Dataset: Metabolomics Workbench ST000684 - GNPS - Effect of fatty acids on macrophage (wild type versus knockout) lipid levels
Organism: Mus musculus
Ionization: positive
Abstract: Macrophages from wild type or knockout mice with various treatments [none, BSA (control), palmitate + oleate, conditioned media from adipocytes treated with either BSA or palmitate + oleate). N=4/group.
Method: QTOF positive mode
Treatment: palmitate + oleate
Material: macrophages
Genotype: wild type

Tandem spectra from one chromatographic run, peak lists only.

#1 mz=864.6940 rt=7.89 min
data = [(149.0209, 3), (184.0722, 8), (205.0846, 6), (279.1581, 29), (296.1829, 2), (313.2739, 15), (551.5049, 25), (569.5115, 3), (586.5400, 22), (651.4050, 2), (679.5600, 3), (806.6111, 1), (806.6553, 3), (853.3738, 2), (864.6824, 100)]

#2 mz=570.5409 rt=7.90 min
data = [(285.2436, 26), (311.2577, 10), (313.2739, 46), (314.2778, 25), (339.2915, 21), (535.5089, 100), (552.5039, 100), (553.5193, 60), (570.5421, 23)]

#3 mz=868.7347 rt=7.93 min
data = [(184.0732, 29), (630.6200, 8), (683.5983, 100), (727.6191, 4), (792.6803, 16)]

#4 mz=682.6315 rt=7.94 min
data = [(88.0775, 3), (88.1137, 47), (496.2765, 4), (497.2743, 6), (552.3286, 4), (553.3318, 9), (608.3965, 5), (609.4017, 16), (646.6099, 3), (665.4597, 62), (682.6285, 100)]

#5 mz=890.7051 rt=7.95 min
data = [(149.0230, 10), (205.0879, 11), (279.1597, 43), (313.2727, 34), (339.2913, 30), (577.5200, 68), (595.5330, 14), (612.5554, 100), (890.7157, 17)]

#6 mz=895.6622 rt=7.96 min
data = [(301.1416, 20), (617.5125, 100), (808.6222, 5), (895.6678, 28)]

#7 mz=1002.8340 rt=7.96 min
data = [(149.0230, 11), (279.1600, 6), (313.2751, 15), (339.2903, 15), (391.2845, 100), (577.5197, 39), (595.5342, 7), (612.5521, 83), (1002.8293, 31)]

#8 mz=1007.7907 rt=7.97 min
data = [(413.2667, 70), (617.5117, 100), (1007.7881, 61)]

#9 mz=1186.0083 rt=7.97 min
data = [(591.4947, 37), (617.5119, 100), (1186.0223, 45)]

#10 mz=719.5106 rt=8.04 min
data = [(321.2108, 83), (377.2364, 11), (578.5214, 18), (604.5330, 6), (659.4919, 100)]

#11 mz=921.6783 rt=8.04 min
data = [(301.1410, 11), (643.5267, 100), (921.6786, 18)]

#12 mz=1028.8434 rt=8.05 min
data = [(149.0230, 9), (279.1590, 5), (339.2883, 43), (391.2836, 69), (603.5319, 52), (621.5454, 9), (638.5696, 100), (1028.8444, 30)]

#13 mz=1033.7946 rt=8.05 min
data = [(413.2664, 38), (643.5272, 100), (1033.8052, 45)]

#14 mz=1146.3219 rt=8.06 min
data = [(266.9952, 1), (281.0523, 3), (341.0193, 3), (355.0690, 11), (371.1022, 12), (429.0868, 10), (445.1194, 8), (503.1056, 4), (519.1307, 2), (741.1882, 1), (806.1381, 1), (834.6879, 1), (835.1743, 9), (835.6778, 18), (836.1805, 18), (836.6761, 6), (1111.2861, 8), (1111.3318, 1), (1112.3429, 1), (1146.3265, 100)]

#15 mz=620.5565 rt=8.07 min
data = [(262.2532, 43), (264.2673, 5), (269.2267, 4), (280.2640, 5), (287.2390, 6), (339.2908, 7), (361.2698, 5), (584.5776, 9), (585.5204, 8), (602.5883, 100), (603.5334, 22)]

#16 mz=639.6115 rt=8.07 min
data = [(339.2892, 56), (340.2932, 60), (604.5372, 100), (622.5495, 13)]

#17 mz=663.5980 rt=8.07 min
data = [(203.1791, 7), (204.1844, 4), (269.2267, 10), (270.2290, 10), (287.2372, 18), (288.2410, 17), (341.3055, 94), (342.3088, 100), (361.2736, 16), (362.2781, 22), (495.2653, 14), (551.3309, 12), (607.3917, 15), (628.5385, 44), (646.5493, 74)]

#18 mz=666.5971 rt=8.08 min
data = [(339.2889, 4), (340.2976, 5), (341.2946, 4), (341.3090, 2), (343.3190, 2), (344.3123, 2), (365.2973, 2), (366.3065, 6), (367.3075, 3), (551.5035, 33), (631.5454, 11), (631.5712, 8), (648.5614, 1), (648.6130, 2), (648.6370, 2), (649.5673, 8), (649.6147, 2), (666.5999, 100)]

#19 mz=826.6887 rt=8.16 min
data = [(184.0731, 25), (627.5270, 4), (654.6157, 13), (685.6112, 9), (778.6073, 29), (779.6054, 7), (808.6913, 6), (815.6985, 100), (816.7049, 35)]

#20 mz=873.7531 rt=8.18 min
data = [(184.0729, 13), (815.6997, 100)]

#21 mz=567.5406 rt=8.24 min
data = [(59.0611, 5), (88.1143, 5), (97.0987, 3), (177.0639, 3), (177.1352, 3), (283.2947, 7), (301.1383, 8), (311.2568, 5), (313.2766, 29), (325.2816, 4), (339.2912, 41), (413.2732, 12), (507.3394, 3), (549.4962, 7), (549.5201, 41), (549.5441, 16), (549.5672, 5), (550.4925, 3), (550.5256, 7), (550.5646, 18), (550.5836, 5), (567.5416, 100)]

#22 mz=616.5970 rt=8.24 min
data = [(250.2554, 3), (264.2669, 12), (282.2797, 1), (313.2728, 2), (325.3122, 1), (543.4929, 1), (581.3655, 1), (581.4211, 1), (581.5481, 15), (586.5925, 1), (598.5908, 5), (616.5914, 100)]

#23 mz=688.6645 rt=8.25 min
data = [(59.0636, 17), (149.0215, 9), (167.0418, 4), (215.1804, 8), (279.1619, 11), (280.1612, 7), (280.1830, 4), (295.2333, 8), (295.2495, 7), (313.2540, 18), (339.2986, 7), (341.3049, 100), (387.2929, 25), (391.2763, 8), (392.2891, 11), (393.2939, 8), (503.3041, 14), (653.5342, 7), (653.5566, 13), (671.5627, 42), (671.6005, 4)]

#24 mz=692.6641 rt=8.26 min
data = [(59.0629, 6), (301.1386, 30), (302.1431, 20), (313.2751, 6), (314.2753, 7), (315.2807, 4), (344.3047, 5), (413.2654, 62), (414.2696, 94), (418.3399, 6), (419.3453, 8), (577.5192, 100), (619.5256, 4), (657.5749, 23), (675.5798, 27)]

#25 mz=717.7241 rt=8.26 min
data = [(88.1128, 16), (184.0723, 20), (264.2718, 3), (265.2478, 3), (341.3143, 7), (576.4901, 7), (577.5135, 12), (577.5464, 11), (589.5064, 4), (602.5087, 16), (603.5537, 4), (616.1920, 14), (616.5409, 5), (616.6110, 8), (630.5992, 5), (630.6376, 10), (657.4750, 9), (681.6534, 10), (682.5910, 13), (699.6615, 3), (700.6026, 26), (717.7219, 100)]

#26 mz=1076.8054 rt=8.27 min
data = [(339.2910, 9), (385.2754, 15), (577.5209, 85), (623.5068, 38), (649.5203, 9), (685.4484, 4), (686.4274, 4), (1041.7494, 4), (1059.7568, 12), (1076.7953, 100)]

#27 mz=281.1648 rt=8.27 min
data = [(149.0227, 51), (150.0260, 86), (151.0283, 100), (206.0891, 8), (207.0910, 19), (281.1671, 23)]

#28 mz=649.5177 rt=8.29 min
data = [(284.3001, 5), (285.3075, 4), (339.2954, 8), (363.2988, 4), (364.2907, 3), (389.3157, 4), (390.3093, 16), (391.3128, 10), (392.3127, 12), (551.5121, 4), (562.3971, 8), (613.6197, 7), (614.5651, 17), (631.6238, 75), (632.5685, 39), (649.5220, 100)]

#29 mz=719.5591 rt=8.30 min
data = [(59.0623, 3), (149.0240, 2), (577.5175, 6), (578.5158, 53), (604.5331, 21), (604.5603, 9), (659.5020, 6), (702.5574, 4), (702.6006, 3), (702.6198, 6), (702.6890, 2), (719.5555, 100)]

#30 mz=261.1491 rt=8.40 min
data = [(98.9752, 100), (99.9806, 20), (100.0550, 6), (140.0019, 13), (140.0134, 7), (141.0030, 12), (158.9956, 11), (159.0348, 18), (160.0049, 7), (160.0358, 9), (160.0439, 10), (201.0677, 14), (201.0801, 8), (201.1291, 11), (219.0972, 9), (226.1841, 12)]

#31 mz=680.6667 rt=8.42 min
data = [(59.0629, 14), (381.3014, 2), (495.2653, 9), (551.3267, 11), (604.6039, 5), (607.3892, 12), (663.4528, 40), (680.6670, 100)]

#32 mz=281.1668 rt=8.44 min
data = [(149.0237, 52), (150.0266, 82), (151.0284, 100), (206.0904, 7), (207.0904, 16)]

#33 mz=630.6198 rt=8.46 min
data = [(252.2680, 4), (264.2688, 38), (282.2793, 7), (600.6074, 3), (612.6066, 12), (630.6119, 100)]

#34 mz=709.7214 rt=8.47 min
data = [(59.0629, 12), (88.1131, 100), (264.2700, 13), (574.5726, 5), (590.5524, 4), (604.6047, 59), (622.6181, 19), (627.5368, 9), (632.6294, 15), (649.4979, 7), (651.5090, 4), (692.4642, 4), (692.5055, 10), (692.6516, 7)]

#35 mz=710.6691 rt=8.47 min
data = [(88.1131, 100), (89.1148, 10), (264.2645, 9), (265.2667, 8), (282.2857, 9), (586.6099, 7), (604.5837, 18), (604.6210, 15), (605.5968, 25), (605.6201, 21), (611.5724, 10), (622.6242, 11), (623.6185, 18), (629.5341, 13), (629.5618, 8), (633.6081, 6), (666.6057, 6), (675.5396, 10), (675.6141, 12), (675.6365, 18), (693.5362, 7), (693.6229, 6)]

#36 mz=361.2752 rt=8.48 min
data = [(59.0633, 5), (88.1171, 6), (105.0341, 6), (131.0859, 6), (133.0967, 5), (163.0743, 19), (164.0800, 17), (203.1837, 6), (209.1420, 4), (240.9818, 11), (257.0000, 10), (258.9912, 5), (269.2255, 6), (300.9296, 5), (301.1417, 100), (302.1447, 10), (343.2310, 5), (344.1756, 5), (361.2724, 89)]

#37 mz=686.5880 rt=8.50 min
data = [(149.0232, 32), (167.0339, 6), (205.0850, 8), (279.1585, 38), (391.2846, 100), (604.5285, 6), (686.5887, 60)]

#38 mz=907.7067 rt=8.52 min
data = [(301.1411, 12), (629.5452, 80), (849.6917, 6), (907.7023, 100)]

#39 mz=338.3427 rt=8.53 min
data = [(59.0627, 58), (60.0656, 8), (60.0828, 19), (83.0890, 2), (84.0900, 2), (111.0801, 3), (149.0227, 5), (256.2614, 6), (279.1571, 4), (303.3039, 6), (321.3173, 15), (338.3426, 100)]

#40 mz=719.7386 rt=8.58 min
data = [(88.1140, 21), (266.2663, 1), (339.2888, 1), (441.2994, 2), (576.6804, 2), (577.5250, 1), (578.5217, 20), (579.5248, 1), (604.5377, 17), (604.5853, 1), (614.6097, 1), (614.6365, 1), (632.6328, 9), (632.6778, 1), (651.6404, 2), (651.6687, 1), (702.5225, 1), (719.7348, 100)]

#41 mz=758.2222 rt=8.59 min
data = [(147.0659, 2), (184.0693, 1), (207.0317, 1), (221.0845, 3), (266.9992, 1), (281.0519, 15), (295.1052, 1), (326.9643, 1), (341.0187, 7), (355.0707, 5), (415.0358, 5), (429.0886, 11), (503.1076, 12), (563.0760, 1), (758.2244, 100)]

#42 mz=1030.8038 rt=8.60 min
data = [(339.2909, 17), (577.5210, 100), (603.5367, 11), (995.7700, 5), (1013.7843, 12), (1030.8049, 48)]

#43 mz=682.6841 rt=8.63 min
data = [(59.0632, 7), (265.2713, 2), (383.3159, 2), (496.2645, 2), (497.2678, 2), (497.2903, 2), (552.3186, 2), (553.3262, 4), (553.3464, 3), (567.5542, 3), (609.3913, 10), (619.6313, 8), (647.6011, 3), (665.4606, 43), (665.6188, 3), (682.6752, 100)]

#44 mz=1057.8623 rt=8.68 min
data = [(339.2896, 16), (340.2924, 9), (603.5346, 56), (604.5356, 100), (1022.7885, 6), (1040.7983, 16)]

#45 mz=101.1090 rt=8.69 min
data = [(59.0624, 36), (60.0463, 15), (60.0828, 5), (101.1076, 100)]

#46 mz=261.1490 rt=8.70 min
data = [(54.9882, 9), (79.0561, 5), (98.9760, 100), (99.9816, 33), (139.9990, 27), (141.0047, 23), (158.9985, 47), (159.0343, 46), (159.9939, 10), (160.0336, 8), (160.0438, 11), (201.0028, 15), (201.0312, 11), (201.0608, 18), (201.1004, 11), (220.0998, 29), (226.1435, 16), (242.9752, 24), (244.1503, 16), (244.2033, 16)]

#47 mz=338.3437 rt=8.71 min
data = [(59.0620, 68), (60.0651, 12), (60.0823, 21), (114.0870, 3), (135.1191, 6), (149.0236, 6), (279.1581, 8), (280.0944, 3), (321.3144, 12), (338.3415, 100)]

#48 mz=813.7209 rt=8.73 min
data = [(184.0723, 43), (207.9944, 15), (342.3157, 5), (512.4246, 13), (524.4711, 6), (530.4276, 23), (540.4542, 11), (558.4412, 8), (558.4634, 18), (606.5586, 8), (614.6198, 6), (627.5394, 13), (628.5380, 100), (629.5543, 16), (633.6259, 8), (633.6498, 10), (651.6355, 9), (726.5375, 5), (778.7183, 6), (795.6953, 41), (796.6929, 55), (811.1428, 5)]

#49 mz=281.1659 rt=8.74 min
data = [(122.0311, 4), (149.0224, 47), (150.0259, 79), (151.0278, 100), (205.0839, 4), (206.0868, 7), (207.0909, 20), (281.1638, 21)]

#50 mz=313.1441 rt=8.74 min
data = [(91.0546, 81), (149.0232, 100), (205.0844, 35), (313.1439, 42)]

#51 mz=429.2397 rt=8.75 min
data = [(88.1126, 9), (102.1259, 6), (165.0859, 6), (165.0998, 2), (177.0898, 1), (264.9291, 4), (295.1956, 3), (368.9426, 2), (383.3289, 2), (411.3383, 5), (429.2346, 100)]

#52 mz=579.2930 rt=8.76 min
data = [(301.1412, 100), (579.2907, 17)]

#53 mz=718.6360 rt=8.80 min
data = [(341.3060, 8), (369.3358, 5), (417.3357, 6), (577.5178, 100), (603.5344, 76), (683.5971, 9), (701.5199, 4), (701.6060, 21), (718.6292, 65)]

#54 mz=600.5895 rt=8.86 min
data = [(309.2425, 6), (313.2711, 38), (341.3067, 16), (383.3117, 5), (415.2533, 12), (439.3757, 4), (536.5588, 5), (551.5353, 5), (565.5586, 100), (583.4551, 10), (583.5661, 40), (600.5858, 27)]

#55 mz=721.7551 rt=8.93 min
data = [(59.0627, 2), (88.1129, 25), (339.2927, 3), (340.2929, 2), (397.2733, 3), (421.3666, 2), (422.3749, 5), (451.2192, 1), (580.5399, 5), (606.5544, 6), (616.6196, 1), (634.6541, 10), (686.6212, 13), (704.6237, 5), (721.7518, 100)]

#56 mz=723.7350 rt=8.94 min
data = [(59.0631, 9), (74.0982, 10), (88.1126, 27), (264.2714, 6), (397.2738, 9), (423.3578, 9), (580.3713, 7), (603.5359, 14), (607.3860, 10), (608.5480, 7), (608.6003, 7), (625.5188, 20), (632.6217, 13), (632.6391, 36), (633.5173, 13), (636.6624, 15), (650.6677, 6), (663.4540, 53), (688.6095, 9), (706.4994, 87), (706.6630, 17), (723.7255, 100)]

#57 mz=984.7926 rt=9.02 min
data = [(577.5164, 24), (605.5447, 11), (949.7574, 1), (966.8129, 2), (984.7985, 100)]

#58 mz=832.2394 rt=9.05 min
data = [(207.0315, 1), (221.0839, 4), (266.9976, 1), (281.0518, 7), (295.1048, 1), (341.0164, 3), (355.0706, 22), (415.0366, 2), (429.0899, 3), (503.1079, 3), (577.1248, 2), (832.2424, 100)]

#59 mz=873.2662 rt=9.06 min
data = [(59.0625, 4), (184.0728, 2), (577.5210, 1), (617.5236, 1), (687.6149, 1), (687.6672, 1), (688.6349, 2), (688.6598, 1), (786.5928, 5), (786.6215, 3), (813.5093, 1), (813.5399, 1), (855.6977, 1), (855.7589, 1), (856.7177, 2), (856.7463, 1), (873.2690, 100)]

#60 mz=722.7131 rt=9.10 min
data = [(59.0625, 7), (102.1269, 1), (359.2567, 1), (423.3466, 5), (449.3605, 3), (551.3397, 1), (577.5215, 4), (579.3592, 1), (581.5374, 2), (603.5389, 2), (607.5586, 4), (623.6360, 1), (646.6533, 3), (669.6411, 1), (673.6640, 1), (687.6290, 1), (687.6819, 1), (704.6888, 2), (705.4818, 6), (705.6821, 2), (705.7278, 1), (722.7109, 100)]

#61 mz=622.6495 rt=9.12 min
data = [(268.2999, 15), (286.3109, 3), (311.2913, 1), (354.3722, 6), (604.6337, 27), (605.5950, 1), (605.6210, 2), (622.6454, 100)]

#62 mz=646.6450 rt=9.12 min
data = [(252.2685, 3), (264.2700, 20), (278.2898, 1), (282.2768, 2), (382.4171, 1), (628.6315, 12), (629.5329, 1), (629.5692, 2), (646.6450, 100)]

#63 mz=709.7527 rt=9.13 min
data = [(59.0651, 3), (88.1129, 24), (411.3473, 3), (551.4929, 7), (594.5251, 6), (594.5475, 2), (594.5707, 3), (608.4023, 3), (622.6544, 6), (660.6385, 4), (674.6151, 2), (674.6576, 7), (691.6718, 5), (692.4376, 2), (692.5621, 5), (692.6420, 3), (692.6680, 6), (707.3660, 3), (709.7490, 100)]
